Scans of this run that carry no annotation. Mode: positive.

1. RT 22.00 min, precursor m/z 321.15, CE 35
182.04 100
302.86 58
304.19 4
301.69 3
164.17 2

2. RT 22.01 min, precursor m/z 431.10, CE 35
255.15 100

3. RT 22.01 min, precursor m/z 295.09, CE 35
277.12 100
174.06 32
202.07 15
233.07 13
146.17 5
94.05 5
103.99 4
192.21 3

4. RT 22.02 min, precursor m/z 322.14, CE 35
182.15 100
183.11 76
304.05 61
303.35 35
302.72 10
305.17 5
164.14 2
276.01 2
313.43 2
165.10 2

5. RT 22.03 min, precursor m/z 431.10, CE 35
255.15 100
256.12 14

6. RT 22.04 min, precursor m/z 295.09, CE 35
277.05 100
174.02 30
202.16 13
233.22 12
94.07 5
146.15 5
104.11 4
157.99 3
192.22 3

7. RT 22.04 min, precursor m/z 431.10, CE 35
256.13 100
255.16 44

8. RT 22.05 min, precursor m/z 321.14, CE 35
182.15 100
303.18 53
302.49 27
304.18 4
275.15 2
301.42 2

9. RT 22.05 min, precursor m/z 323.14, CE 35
183.09 100
304.91 48
182.36 12
184.12 4
314.17 3
303.29 3
291.16 3
303.98 3
276.93 2
313.50 2

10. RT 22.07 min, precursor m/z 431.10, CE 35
255.13 100
256.09 15

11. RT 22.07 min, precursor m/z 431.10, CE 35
256.13 100
255.12 43

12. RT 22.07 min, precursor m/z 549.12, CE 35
301.15 100

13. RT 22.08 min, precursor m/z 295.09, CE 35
277.10 100
174.06 29
202.09 15
233.19 12
146.11 5
272.77 5
94.09 4
260.26 3
249.18 3
285.96 3

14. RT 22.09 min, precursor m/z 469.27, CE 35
451.18 100
307.19 14
347.17 14
433.19 13
425.34 10
409.18 9
309.13 7
437.19 5
287.30 5
288.29 5

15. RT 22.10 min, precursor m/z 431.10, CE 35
255.14 100
256.13 16

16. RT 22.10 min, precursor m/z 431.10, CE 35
256.16 100
255.13 47

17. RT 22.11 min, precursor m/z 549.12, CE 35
301.17 100
391.25 4

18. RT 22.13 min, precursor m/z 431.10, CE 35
255.18 100
256.14 13

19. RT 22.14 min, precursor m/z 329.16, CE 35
121.08 100
167.05 97
311.23 81
149.13 45
123.15 34
185.08 11
139.08 10
293.27 9
283.12 8
125.09 7

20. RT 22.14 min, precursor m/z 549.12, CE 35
301.21 100
391.24 26
390.35 7
392.19 5
531.14 3

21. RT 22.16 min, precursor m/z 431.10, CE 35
256.10 100
255.13 54
386.19 2

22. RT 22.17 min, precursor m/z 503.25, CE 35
371.10 100
209.13 66
370.50 10
191.22 7
485.27 5
484.32 4

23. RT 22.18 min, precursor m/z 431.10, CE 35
255.10 100

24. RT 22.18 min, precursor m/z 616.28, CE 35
339.08 100
320.96 69
470.80 53
338.46 37
295.02 33
453.11 24
308.96 20
470.19 13
434.75 11
320.28 10

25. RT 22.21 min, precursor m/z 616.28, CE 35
338.86 100
470.71 57
320.96 51
452.94 21
308.96 19
295.12 19
258.93 9
320.28 9
276.89 7
273.07 6

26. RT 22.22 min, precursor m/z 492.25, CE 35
457.09 100
209.15 86
439.05 51
191.20 43
474.36 32
227.09 31
430.27 27
475.14 24
456.42 15
421.23 14

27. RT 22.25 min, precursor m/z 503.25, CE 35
370.89 100
209.09 97
191.12 29
485.05 8
340.92 8
323.22 8
353.03 3
311.29 3
173.15 3

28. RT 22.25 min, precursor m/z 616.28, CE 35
339.10 100
320.88 79
470.82 45
338.49 27
295.13 26
308.97 26
453.06 20
470.11 14
259.06 12
272.89 9

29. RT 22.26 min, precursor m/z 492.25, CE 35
430.32 100
209.12 60
457.20 54
431.32 45
429.26 44
474.29 34
439.12 25
191.17 24
475.05 19
456.55 17

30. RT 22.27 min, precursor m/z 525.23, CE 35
393.27 100
335.11 86
333.13 56
275.18 19
394.36 6
317.18 5
507.24 3
336.20 3
493.23 3
245.04 2

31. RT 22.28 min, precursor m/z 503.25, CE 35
209.03 100
370.93 92
191.23 32
341.01 10
370.20 9
323.05 8
485.07 7
352.88 4
173.17 3
311.30 2

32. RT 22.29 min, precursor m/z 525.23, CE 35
393.26 100
335.15 78
333.19 58
275.22 21
317.18 5
394.27 4
507.30 3
245.20 3
336.22 3

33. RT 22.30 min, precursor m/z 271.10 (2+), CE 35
290.93 100
191.20 76
193.23 15
231.03 8
176.12 7
205.11 7
241.18 5
253.04 5
289.09 4
133.16 4

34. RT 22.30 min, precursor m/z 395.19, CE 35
377.05 100
147.06 29
376.22 17
249.04 16
231.08 15
129.09 12
359.23 9
340.94 6
345.19 6
363.22 5

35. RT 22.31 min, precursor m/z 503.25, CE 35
209.05 100
370.90 98
191.10 30
341.03 9
485.01 7
323.10 7
352.90 4
173.19 2
311.17 2

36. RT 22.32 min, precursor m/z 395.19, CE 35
377.09 100
231.06 18
376.39 18
147.02 17
249.07 16
359.18 9
341.00 8
129.08 8
333.23 4
127.06 4

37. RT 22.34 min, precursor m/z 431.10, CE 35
255.16 100

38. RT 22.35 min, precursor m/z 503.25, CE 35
209.07 100
371.03 91
191.06 32
370.32 12
341.03 11
323.17 10
484.96 8
311.25 4
173.26 4
353.07 3

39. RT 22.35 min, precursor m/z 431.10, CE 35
255.15 100

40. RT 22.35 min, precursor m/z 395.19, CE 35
376.94 100
231.05 16
249.03 14
358.98 8
147.07 8
341.12 5
129.05 5
333.30 3
127.06 3
248.43 2

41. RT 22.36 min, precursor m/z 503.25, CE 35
371.96 100
209.01 100
210.16 99
486.17 51
370.92 43
191.18 34
324.23 31
342.05 22
192.07 22
323.26 20

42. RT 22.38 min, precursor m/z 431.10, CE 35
255.19 100
256.17 11

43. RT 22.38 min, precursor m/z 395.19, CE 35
376.97 100
248.93 15
231.03 14
358.97 9
147.03 6
341.10 4
129.15 4
333.18 3
127.09 3

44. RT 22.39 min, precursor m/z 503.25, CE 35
209.06 100
371.00 83
191.13 34
485.21 21
323.20 14
341.06 12
459.39 6
311.25 6
484.42 5
441.08 5

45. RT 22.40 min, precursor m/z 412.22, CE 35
395.04 100
394.42 27
376.98 15
367.16 10
248.90 9
393.41 7
396.24 4
331.37 4
365.98 4
231.20 3

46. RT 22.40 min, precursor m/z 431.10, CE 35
256.17 100
255.14 76

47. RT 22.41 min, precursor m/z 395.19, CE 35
377.05 100
248.96 23
231.13 23
358.97 14
376.32 14
147.03 7
341.22 7
129.16 5
333.19 4
127.14 4

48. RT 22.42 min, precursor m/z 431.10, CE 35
255.13 100

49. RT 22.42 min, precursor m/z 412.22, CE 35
394.95 100
394.18 20
249.02 15
377.18 6
367.21 6
231.17 5
403.31 3
366.53 3

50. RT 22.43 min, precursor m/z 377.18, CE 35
231.02 100
359.05 33
341.02 31
127.04 30
249.06 18
323.16 11
297.23 11
345.23 8
237.18 7
358.28 7

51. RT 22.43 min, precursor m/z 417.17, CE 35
373.30 100
331.26 8
227.12 5
355.30 3

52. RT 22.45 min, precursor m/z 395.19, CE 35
377.04 100
248.99 22
231.11 20
359.04 15
376.35 12
340.96 8
147.02 6
333.24 4
128.98 4
126.97 3

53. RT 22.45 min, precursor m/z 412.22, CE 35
394.96 100
249.17 17
394.36 16
366.97 9
377.09 7
231.09 5
403.22 5
248.57 5
326.20 3
376.47 3

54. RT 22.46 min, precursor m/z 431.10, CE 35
255.13 100

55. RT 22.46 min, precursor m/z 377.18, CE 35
231.05 100
358.95 47
341.04 33
127.02 32
248.99 18
323.17 11
297.29 10
345.24 9
340.33 7
333.15 7

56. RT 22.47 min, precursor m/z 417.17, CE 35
373.27 100
331.27 8
227.19 5
355.41 3

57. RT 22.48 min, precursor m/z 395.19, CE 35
377.06 100
230.96 23
248.96 22
376.45 19
359.12 14
341.05 9
146.95 6
129.11 5
333.17 5
127.04 4

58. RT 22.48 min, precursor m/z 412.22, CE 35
395.00 100
248.96 44
366.84 16
394.33 12
230.99 11
377.07 8
144.98 4
368.13 3
393.52 3
326.27 3

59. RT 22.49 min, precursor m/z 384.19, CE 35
366.73 100
249.01 17

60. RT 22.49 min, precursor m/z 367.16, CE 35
249.00 100
349.08 26
231.02 21
322.16 10
145.07 9
119.04 7
331.04 6
212.18 5
269.20 5
127.01 4

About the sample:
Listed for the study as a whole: Medicago truncatula, blank sample
Acquired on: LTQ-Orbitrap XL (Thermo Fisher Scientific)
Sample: cultivar: Jemalong A17; treatment: 15N-labeled; organism: Medicago truncatula; tissue: shoot
Dataset: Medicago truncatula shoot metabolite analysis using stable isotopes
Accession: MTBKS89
